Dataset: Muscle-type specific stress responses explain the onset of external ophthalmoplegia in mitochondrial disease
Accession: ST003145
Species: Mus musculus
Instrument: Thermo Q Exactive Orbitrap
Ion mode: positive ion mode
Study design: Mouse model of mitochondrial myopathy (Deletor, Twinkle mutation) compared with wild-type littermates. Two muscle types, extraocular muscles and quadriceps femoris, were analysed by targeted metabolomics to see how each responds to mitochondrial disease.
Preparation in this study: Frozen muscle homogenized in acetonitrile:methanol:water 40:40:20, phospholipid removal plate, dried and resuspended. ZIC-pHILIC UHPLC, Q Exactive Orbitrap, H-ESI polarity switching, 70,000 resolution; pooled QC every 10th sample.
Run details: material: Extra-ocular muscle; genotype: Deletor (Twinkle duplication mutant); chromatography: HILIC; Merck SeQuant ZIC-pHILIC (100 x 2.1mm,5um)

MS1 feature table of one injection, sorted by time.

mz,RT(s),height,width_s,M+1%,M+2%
712.452,127,6.7e5,16,54,-
219.168,127,3.2e5,9,-,-
59.573,127,2.4e5,9,-,-
436.283,127,2.2e5,8,-,-
56.050,127,2.1e5,128,-,-
171.138,127,1.4e5,14,-,-
473.191,128,1.5e6,14,37,-
441.788,128,8.6e5,15,-,-
585.316,128,8.2e5,13,37,-
79.607,128,8.2e5,13,-,-
713.421,128,5.8e5,12,-,-
371.315,128,5.7e5,15,-,-
530.347,128,4.5e5,13,-,-
755.494,128,4.4e5,14,47,-
610.184,128,4.0e5,8,-,-
392.288,128,4.0e5,10,-,-
427.378,128,3.4e5,14,-,-
372.219,128,2.4e5,9,-,-
516.293,128,2.1e5,10,-,-
476.328,128,2.0e5,6,-,-
457.295,128,1.5e5,8,-,-
663.453,129,1.3e6,12,64,15
79.494,129,1.3e6,14,-,-
730.463,129,1.2e6,15,45,-
746.457,129,9.0e5,13,36,-
529.254,129,7.3e5,15,-,-
462.146,129,7.0e5,14,-,-
386.326,129,5.8e5,16,-,-
532.316,129,5.3e5,20,44,-
490.344,129,4.7e5,10,-,-
303.232,129,3.9e5,8,-,-
399.346,129,3.9e5,12,-,-
351.289,129,3.8e5,10,-,-
353.305,129,3.8e5,13,-,-
473.318,129,3.8e5,13,-,-
463.147,129,3.5e5,5,-,-
474.321,129,2.7e5,6,-,-
381.299,129,2.2e5,8,-,-
365.305,129,2.1e5,7,-,-
253.253,130,2.0e6,13,22,-
327.289,130,1.7e6,17,17,-
384.772,130,1.5e6,17,49,-
293.191,130,1.3e6,12,34,-
344.316,130,1.1e6,24,25,-
307.129,130,5.7e5,17,-,-
178.615,130,5.1e5,16,-,-
510.318,130,4.9e5,13,-,-
355.320,130,4.8e5,14,-,-
372.311,130,4.3e5,15,-,-
225.221,130,4.3e5,14,-,-
430.353,130,4.2e5,10,-,-
369.300,130,3.7e5,10,-,-
556.441,130,3.5e5,10,-,-
658.509,130,3.4e5,6,-,-
483.408,130,3.3e5,8,-,-
305.248,130,3.2e5,8,-,-
270.243,130,3.2e5,9,-,-
442.352,130,2.6e5,8,-,-
719.422,130,2.5e5,10,-,-
418.316,130,2.4e5,8,-,-
488.395,130,2.4e5,8,-,-
259.169,130,2.3e5,9,-,-
385.331,130,2.1e5,8,-,-
472.399,130,2.0e5,7,-,-
442.388,130,2.0e5,10,-,-
408.332,130,2.0e5,5,-,-
430.389,130,1.9e5,13,-,-
391.284,131,1.3e6,19,-,-
358.294,131,8.6e5,14,-,-
360.310,131,8.5e5,19,-,-
337.274,131,7.4e5,22,-,-
402.321,131,5.0e5,12,-,-
388.342,131,5.0e5,16,-,-
735.398,131,4.6e5,21,-,-
414.357,131,4.5e5,9,-,-
400.342,131,4.2e5,6,-,-
415.341,131,3.6e5,10,-,-
55.812,131,3.4e5,9,-,-
322.186,131,3.2e5,6,-,-
511.303,131,2.9e5,9,-,-
374.326,131,2.7e5,8,-,-
604.441,131,2.5e5,13,-,-
485.290,133,2.0e6,17,23,-
599.390,133,1.4e6,15,47,-
585.374,133,1.1e6,13,37,-
343.284,133,8.9e5,17,-,-
410.277,133,8.9e5,22,-,-
245.226,133,7.3e5,13,-,-
462.358,133,6.2e5,13,-,-
636.592,133,6.0e5,13,-,-
570.458,133,5.8e5,14,-,-
378.264,133,5.4e5,14,-,-
315.204,133,4.6e5,7,-,-
278.220,133,4.5e5,14,-,-
335.294,133,4.1e5,10,-,-
458.348,133,4.0e5,14,-,-
419.315,133,3.4e5,16,-,-
337.310,133,3.0e5,7,-,-
242.211,133,2.7e5,9,-,-
383.315,133,2.7e5,9,-,-
